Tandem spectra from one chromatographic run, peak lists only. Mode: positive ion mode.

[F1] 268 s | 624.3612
Peak m/z	RelativeIntensity
373.1778	100
466.2351	99
591.3182	31
622.0281	30
467.2390	29
465.2264	26
374.1819	25
464.2205	23
499.2680	21
299.1413	15
180.1056	13
468.2484	12
343.1671	12
498.2610	12
589.3033	11
592.3229	11
500.2407	10
496.2470	9
497.2503	8
590.3079	7
344.1749	7
359.1629	7
593.3290	6
303.1735	5
421.2391	5
406.2140	5
348.2095	4

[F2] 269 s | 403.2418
Peak m/z	RelativeIntensity
331.2115	100
332.2151	17

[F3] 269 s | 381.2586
Peak m/z	RelativeIntensity
131.0747	100
86.1023	16
95.0892	15
123.1208	14
147.1211	13
91.0604	11
149.1372	11
180.1086	10
219.2147	10
127.0780	10
103.0806	9
107.0911	9
117.0756	9
109.1064	8
344.2611	8
379.2981	8
132.0749	8
185.1351	7
93.0734	7
135.1213	7
117.0943	7
83.0906	7
379.2711	7
130.0927	7
166.0891	6
231.1389	6
245.1902	6
211.1490	6

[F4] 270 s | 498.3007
Peak m/z	RelativeIntensity
184.0773	100
462.2685	15
337.2536	13
130.0702	13
166.0909	11
126.0260	10
131.0754	9
227.1466	8
313.1205	8
208.0687	7
125.0033	6
185.0809	6
345.1474	6
104.1127	5
319.2477	5
211.1502	4
273.1867	4

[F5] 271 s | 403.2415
Peak m/z	RelativeIntensity
331.2119	100
332.2151	17

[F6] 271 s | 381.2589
Peak m/z	RelativeIntensity
131.0753	100
103.0798	23
231.1419	12
213.1292	9
119.0901	8
185.1376	7
132.0775	6
379.2609	6
107.0910	5
110.0755	5
157.1043	5
59.0585	4
147.0857	4
117.0964	4
91.0599	4
85.0725	4

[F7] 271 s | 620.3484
Peak m/z	RelativeIntensity
466.2350	100
467.2417	57
591.3189	41
468.2501	33
373.1784	27
206.1214	24
454.2721	20
277.1948	19
472.2816	17
464.2195	13
465.2270	12
592.3241	11
343.1676	10
455.2701	8
344.1746	7
589.3032	7
374.1810	6
469.2555	6
207.1226	6
299.1423	5
473.2873	5
394.2156	4
301.1560	4

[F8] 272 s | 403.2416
Peak m/z	RelativeIntensity
331.2120	100
332.2152	17

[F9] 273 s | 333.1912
Peak m/z	RelativeIntensity
257.1686	100
245.1320	59
243.1508	53
302.1648	45
301.1575	38
260.1541	31
228.1306	21
85.0341	21
241.1381	18
229.1339	16
287.1427	15
258.1700	14
227.1238	13
246.1357	13
207.0782	12
286.1369	12
244.1541	11
213.1038	10
93.0746	10
255.1522	10
133.1069	10
91.0600	9
217.1322	9
303.1703	9
179.0733	9
105.0747	9
175.1167	9
145.1042	9

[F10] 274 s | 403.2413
Peak m/z	RelativeIntensity
331.2117	100
332.2149	17

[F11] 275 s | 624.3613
Peak m/z	RelativeIntensity
373.1779	100
466.2342	69
465.2263	47
464.2203	46
589.3040	29
622.0287	27
374.1816	25
467.2386	23
591.3171	20
468.2488	19
590.3058	14
496.2455	9
421.2377	9
299.1421	9
497.2514	8
593.3324	7
499.2684	6
344.1740	6
348.2094	6
592.3221	5
406.2150	5
498.2592	5
469.2532	5
375.1828	5

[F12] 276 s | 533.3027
Peak m/z	RelativeIntensity
408.2773	100
126.0269	54
247.1731	36
409.2805	31
144.1070	25
407.2926	20
229.1616	17
372.1890	15
85.0340	14
211.1507	10
133.1039	10
119.0906	9
145.1060	8
531.2881	8
187.1519	8
201.1670	8
354.1764	8
149.1019	8
135.0845	8
349.2014	8
162.1161	8
120.0841	7
131.0905	7
203.0867	7
130.0899	6
163.1174	6
105.0742	6
121.0708	6

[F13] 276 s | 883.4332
Peak m/z	RelativeIntensity
617.2501	100
323.0943	71
439.1886	57
618.2536	44
589.2563	18
315.1363	17
422.1626	16
440.1914	14
324.0981	13
615.2343	13
493.2002	12
250.1465	10
619.2565	9
437.1732	9
590.2596	8
345.1473	7
470.2298	6
298.1104	6
267.1741	5
494.2027	4
137.0636	4

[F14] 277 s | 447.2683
Peak m/z	RelativeIntensity
375.2378	100
376.2408	20
110.0753	6
253.1971	6
124.0804	5
140.1108	4

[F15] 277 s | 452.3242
Peak m/z	RelativeIntensity
110.0759	100
156.0808	80
406.3100	51
450.2936	27
253.1987	24
449.2650	20
397.3111	20
271.2086	17
145.1053	17
415.3243	16
407.3112	16
159.1198	15
137.0646	13
147.1213	13
377.2443	13
135.1211	13
255.2136	12
408.3257	12
395.2945	12
213.1671	12
327.1362	11
227.1840	11
404.2920	11
107.0899	11
171.1211	10
199.1528	10
396.3043	10
211.1514	9

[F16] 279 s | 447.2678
Peak m/z	RelativeIntensity
375.2376	100
376.2410	20
124.0802	4

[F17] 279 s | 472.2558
Peak m/z	RelativeIntensity
345.1473	100
347.1631	53
287.1420	41
412.2247	20
346.1518	20
348.1651	14
330.1356	12
288.1454	11
329.1511	10
269.1326	9
180.1072	9
413.2303	6
302.1403	6
126.0949	5

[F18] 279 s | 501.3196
Peak m/z	RelativeIntensity
245.1680	100
217.1735	52
273.1634	52
98.1013	27
246.1709	22
116.0752	16
274.1658	13
134.1005	12
132.0853	11
229.1587	11
218.1779	10
86.1018	9
345.1476	7

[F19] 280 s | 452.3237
Peak m/z	RelativeIntensity
110.0759	100
156.0813	96
406.3075	77
407.3088	20
397.3116	15
271.2083	15
253.1968	15
449.2651	14
408.3218	14
145.1062	14
415.3235	13
107.0892	12
199.1516	11
302.1654	11
119.0900	11
283.2081	11
450.2976	10
137.0637	10
377.2459	10
95.0652	9
159.1218	9
149.1385	9
109.1054	9
416.3262	9
157.0863	9
135.1199	9
147.1206	9
121.1060	9

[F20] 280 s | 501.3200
Peak m/z	RelativeIntensity
245.1682	100
217.1735	54
273.1634	46
98.1014	34
134.1007	23
246.1717	21
116.0753	21
132.0856	14
274.1647	13
218.1766	10
229.1585	9
86.1013	8
120.0862	5
147.1202	5
337.2563	5
162.0601	4
133.1059	4
462.2652	4

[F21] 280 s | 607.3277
Peak m/z	RelativeIntensity
180.1058	100
303.1731	54
317.1519	15
181.1093	10
304.1760	9
124.0800	7
315.1365	6
319.1671	5
182.0847	5
482.2283	5

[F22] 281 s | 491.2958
Peak m/z	RelativeIntensity
419.2639	100
420.2665	26
149.1003	7
209.1360	5
421.2686	4

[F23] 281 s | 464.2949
Peak m/z	RelativeIntensity
389.2177	100
461.2390	98
462.2397	47
126.0270	39
201.1666	36
390.2183	36
331.2114	29
215.1832	23
339.2712	23
107.0911	22
225.1637	22
159.1223	22
161.1348	19
192.1040	19
173.1360	19
147.1224	17
86.1011	17
145.1069	16
133.1072	16
95.0881	15
136.0786	15
131.0758	14
163.1161	14
109.1057	14
403.2312	13
208.0665	13
420.2902	13
211.1516	13

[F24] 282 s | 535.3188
Peak m/z	RelativeIntensity
410.2931	100
126.0264	38
249.1883	34
411.2962	25
409.3093	16
144.1061	15
85.0335	11
121.1062	11
213.1682	9
231.1777	8
250.1919	8
137.0998	8
374.2032	7
133.1051	7
351.2192	7
135.1201	5
147.1215	5
356.1912	5
162.1161	5
333.2076	5
203.1827	5

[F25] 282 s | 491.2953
Peak m/z	RelativeIntensity
419.2638	100
420.2673	23
367.1321	6
368.1410	5
149.1012	4

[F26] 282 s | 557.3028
Peak m/z	RelativeIntensity
432.2773	100
148.0083	84
192.1058	45
126.0263	41
498.2134	40
373.2022	35
554.2465	31
433.2786	29
144.1066	28
431.2922	23
555.2482	19
85.0340	18
288.1961	17
305.1888	15
396.1843	14
428.2110	14
137.0634	13
499.2217	12
333.1823	11
187.1155	11
271.1732	11
145.1063	11
133.1043	10
267.1755	10
372.2186	9
119.0901	9
253.1617	9
157.1043	8

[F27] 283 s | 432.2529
Peak m/z	RelativeIntensity
229.0585	100
228.0512	91
137.0640	16
160.0475	14
230.0619	11
240.1092	11
413.3089	9
216.1082	9
414.2354	9
276.1295	9
164.0759	9
145.1064	9
258.1196	8
368.2268	8
146.0313	8
304.1200	7
119.0890	6
114.0416	6
244.1043	6
107.0895	6
397.3130	6
147.1221	6
159.1208	6
133.1060	6
125.1001	6
132.0159	6
211.1497	6
95.0908	6

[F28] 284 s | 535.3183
Peak m/z	RelativeIntensity
410.2922	100
126.0265	41
249.1878	41
411.2951	27
409.3077	18
85.0342	15
144.1065	15
121.1055	13
147.1211	9
213.1674	9
463.2882	9
231.1783	9
374.2022	8
250.1911	8
135.1210	7
133.1059	6
162.1169	6
351.2192	6
137.1005	6
221.1935	5
356.1924	5
203.1841	4
333.2085	4
107.0904	4

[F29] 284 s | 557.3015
Peak m/z	RelativeIntensity
192.1059	100
148.0090	47
305.1883	39
432.2779	22
373.2025	18
554.2492	18
498.2136	12
396.1823	11
333.1821	11
126.0269	10
555.2487	10
116.0753	10
288.1935	8
267.1735	8
428.2072	7
229.1593	7
137.0643	7
144.1053	6
249.1601	5
433.2798	5
193.1097	5
119.0893	5
372.2155	4
120.0848	4
85.0345	4
374.2043	4
499.2212	4
177.0595	4

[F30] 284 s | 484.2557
Peak m/z	RelativeIntensity
359.1617	100
371.2600	35
331.1671	28
358.1541	28
360.1657	24
299.1410	12
353.2505	12
152.0750	8
271.1476	8
372.2624	7
332.1716	6
464.2831	6
180.1060	6
330.1603	6
126.0265	5
159.1218	5
166.0890	5
339.2704	4
194.0852	4
201.1667	4

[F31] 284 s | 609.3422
Peak m/z	RelativeIntensity
180.1058	100
303.1731	55
181.1085	11
304.1767	11
124.0799	7
482.2299	7
182.0851	7
484.2459	5
287.1416	4
164.0745	4

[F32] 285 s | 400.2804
Peak m/z	RelativeIntensity
85.0338	100
221.1571	96
203.1466	67
185.1370	45
175.1525	45
119.0898	42
331.2111	41
137.1009	37
144.1078	35
123.0840	27
272.1307	26
93.0751	19
109.1050	16
193.1624	16
222.1615	16
95.0913	15
161.1377	15
133.1057	13
121.1050	12
91.0599	12
159.1195	12
273.1344	11
107.0914	11
147.1218	10
105.0749	9
135.0832	9
204.1510	9
131.0898	8

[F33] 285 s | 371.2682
Peak m/z	RelativeIntensity
353.2497	100
159.1212	54
133.1065	49
147.1204	48
145.1066	47
355.2646	44
121.1056	40
119.0897	38
199.1525	37
135.1221	32
335.2379	31
157.1051	31
173.1352	31
197.1349	31
107.0895	30
259.1722	29
161.1382	28
185.1348	28
95.0911	28
261.1893	24
225.1681	23
245.1562	23
131.0882	22
211.1505	21
247.1704	21
255.1769	21
163.1157	21
171.1191	21

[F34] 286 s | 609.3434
Peak m/z	RelativeIntensity
180.1057	100
303.1730	53
181.1091	11
304.1768	10
182.0852	8
124.0802	7
482.2304	7
484.2460	5
287.1415	4

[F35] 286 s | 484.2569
Peak m/z	RelativeIntensity
359.1620	100
371.2605	61
358.1553	45
331.1674	29
353.2501	25
360.1671	19
299.1414	14
271.1463	10
372.2640	9
330.1598	9
152.0747	8
180.1062	8
332.1696	8
335.2390	6
126.0273	6
166.0905	6
194.0836	5
464.2859	5
259.1714	5
201.1681	5
354.2545	5
159.1214	4
482.3190	4
133.1061	4

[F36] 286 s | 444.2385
Peak m/z	RelativeIntensity
137.0641	100
351.0881	69
243.2140	34
250.1466	30
267.1734	25
352.0932	16
323.0951	16
319.0615	13
426.2523	12
138.0663	11
176.0512	9
133.1059	9
375.2362	8
95.0905	8
151.1158	8
220.1005	7
206.1229	6
135.1207	6
291.0666	6
293.2147	6
408.2399	6
289.2177	6
244.2190	5
147.1189	5
179.0721	5
109.1061	5
187.1484	5
110.0752	5

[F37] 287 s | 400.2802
Peak m/z	RelativeIntensity
366.3026	100
85.0337	75
221.1564	60
383.3319	53
331.2118	47
175.1521	44
384.3236	39
185.1359	38
203.1459	35
109.1057	33
119.0897	31
144.1066	30
365.3186	29
133.1037	26
348.2925	26
72.0869	23
95.0911	23
272.1312	22
161.1371	22
137.0997	21
123.0832	20
121.1069	19
273.1370	18
131.0906	17
107.0913	16
398.2603	16
135.1190	15
159.1211	15

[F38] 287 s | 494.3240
Peak m/z	RelativeIntensity
312.1989	100
287.1678	93
245.1568	73
330.2099	56
258.1889	55
313.1872	43
491.2846	39
304.1947	32
492.2906	26
419.2615	26
288.1714	23
161.0643	22
203.0740	21
331.2103	21
149.1003	20
376.2166	20
165.0594	19
136.0804	19
277.2190	19
412.2896	19
109.1053	18
395.2615	18
430.2976	18
246.1610	17
259.1928	17
394.2770	16
151.1163	15
182.0852	15

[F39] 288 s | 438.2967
Peak m/z	RelativeIntensity
123.0487	100
277.1837	90
85.0341	60
137.0650	34
379.2170	34
419.2467	31
179.0376	25
278.1857	22
351.0847	22
147.1214	20
124.0480	20
163.0793	19
144.1061	19
249.1890	18
229.0571	17
173.1326	16
316.1677	15
109.1059	15
135.1207	15
250.1463	14
243.2161	14
436.3068	14
159.1198	14
145.1060	13
401.2382	13
164.0779	12
119.0903	12
151.1157	12

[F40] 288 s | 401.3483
Peak m/z	RelativeIntensity
366.3035	100
383.3292	74
348.2933	50
384.3169	35
72.0868	32
242.1797	21
365.3171	21
331.2116	20
367.3063	20
267.2354	18
109.1047	17
349.2987	15
119.0910	14
259.2052	14
221.1578	13
95.0898	13
175.1528	12
135.1222	12
133.1056	11
98.0643	11
81.0751	11
107.0909	11
91.0602	10
85.0326	9
145.1059	9
123.1203	9
131.0901	9
121.1056	9

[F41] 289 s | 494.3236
Peak m/z	RelativeIntensity
312.1988	100
330.2097	50
287.1678	40
313.1858	37
376.2151	26
245.1583	24
258.1878	23
491.2810	16
331.2119	16
304.1935	16
136.0806	15
165.0597	15
161.0641	15
412.2868	13
203.0737	13
277.2191	12
134.0645	12
182.0854	12
174.0966	11
394.2741	10
395.2630	10
157.0696	10
149.1373	10
288.1684	10
151.1155	10
341.1758	10
159.1204	9
419.2614	9

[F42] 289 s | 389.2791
Peak m/z	RelativeIntensity
353.2501	100
371.2605	74
159.1218	34
335.2403	29
145.1053	29
199.1516	24
227.1469	23
147.1207	23
354.2524	22
171.1211	21
93.0751	20
107.0889	20
157.1055	19
211.1511	19
131.0898	18
185.1338	18
133.1042	18
197.1356	17
372.2661	16
259.1743	16
245.1533	16
95.0908	16
229.1623	15
225.1685	15
119.0920	15
213.1654	15
135.1224	15
261.1895	15

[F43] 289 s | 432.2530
Peak m/z	RelativeIntensity
216.1087	100
242.1248	58
146.0314	48
300.1284	44
316.1609	37
414.2336	34
170.1038	33
139.1157	31
147.1193	27
109.1060	26
133.1046	23
95.0903	21
135.1201	20
217.1102	20
293.2130	20
429.2856	19
430.2783	19
145.1060	18
144.0492	18
107.0916	17
243.1250	16
161.1392	16
159.1232	16
228.1100	16
138.1331	15
369.1938	15
276.1270	15
309.1244	14

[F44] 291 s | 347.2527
Peak m/z	RelativeIntensity
293.2146	100
275.2042	58
121.1059	23
109.1063	22
265.2201	19
147.1213	18
81.0760	17
133.1054	17
95.0904	16
247.2093	16
107.0902	15
294.2176	14
135.1213	14
93.0749	13
145.1049	13
163.1161	13
149.1010	12
131.0899	12
159.1209	12
173.1337	12
257.1929	11
139.1163	11
177.1319	10
149.1369	9
239.1824	9
119.0912	8
123.1214	8
91.0602	7

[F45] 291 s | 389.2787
Peak m/z	RelativeIntensity
355.2661	100
353.2478	64
147.1213	46
145.1059	45
159.1217	45
371.2600	41
95.0904	41
133.1053	36
107.0914	33
157.1067	33
199.1504	32
337.2524	30
211.1505	29
161.1372	28
245.1592	27
135.1215	27
187.1530	26
247.1734	24
173.1357	23
105.0750	23
109.1062	23
197.1361	23
335.2371	22
119.0913	22
149.1021	22
121.1060	20
213.1666	20
261.1873	20

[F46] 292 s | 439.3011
Peak m/z	RelativeIntensity
123.0486	100
277.1828	89
85.0340	57
131.0748	43
249.1879	26
379.2132	20
278.1865	18
144.1064	14
163.0794	14
103.0802	9
124.0536	8
137.0643	7
149.0644	5
295.1939	5
151.0789	5
380.2150	5
132.0782	5
250.1934	4

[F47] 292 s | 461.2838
Peak m/z	RelativeIntensity
389.2534	100
390.2570	23

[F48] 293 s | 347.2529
Peak m/z	RelativeIntensity
293.2144	100
275.2052	51
121.1058	35
135.1213	31
109.1058	29
147.1216	29
95.0907	27
145.1054	24
81.0760	24
265.2198	24
133.1056	24
107.0901	23
159.1217	22
173.1341	19
180.1050	19
149.1004	17
131.0897	16
93.0750	14
257.1949	14
163.1163	14
247.2072	14
139.1156	13
137.0985	12
105.0761	12
276.2079	12
123.0860	11
239.1842	11
123.1204	11

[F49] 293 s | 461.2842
Peak m/z	RelativeIntensity
389.2534	100
390.2567	23

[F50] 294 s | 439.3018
Peak m/z	RelativeIntensity
131.0748	100
123.0480	30
103.0804	25
277.1836	23
85.0335	15
132.0779	9
249.1884	7
117.0958	6
379.2138	5
278.1853	5
144.1062	4
137.0648	4
163.0800	4

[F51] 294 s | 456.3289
Peak m/z	RelativeIntensity
389.2534	100
131.0748	37
103.0802	6

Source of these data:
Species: Mus musculus
Instrument: impact
Run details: time: day 90 post-infection; treatment: Trypanosoma cruzi infection (CL+Luc); material: feces; extract: 50% methanol; health: Chagas disease (infected); latitude and longitude as deposited: 32.84 N, 117.26 W; method: LC-MS C18 positive ESI, maXis Impact; infection phase: post
Tags: Chagas, fecal, Trypanosoma cruzi
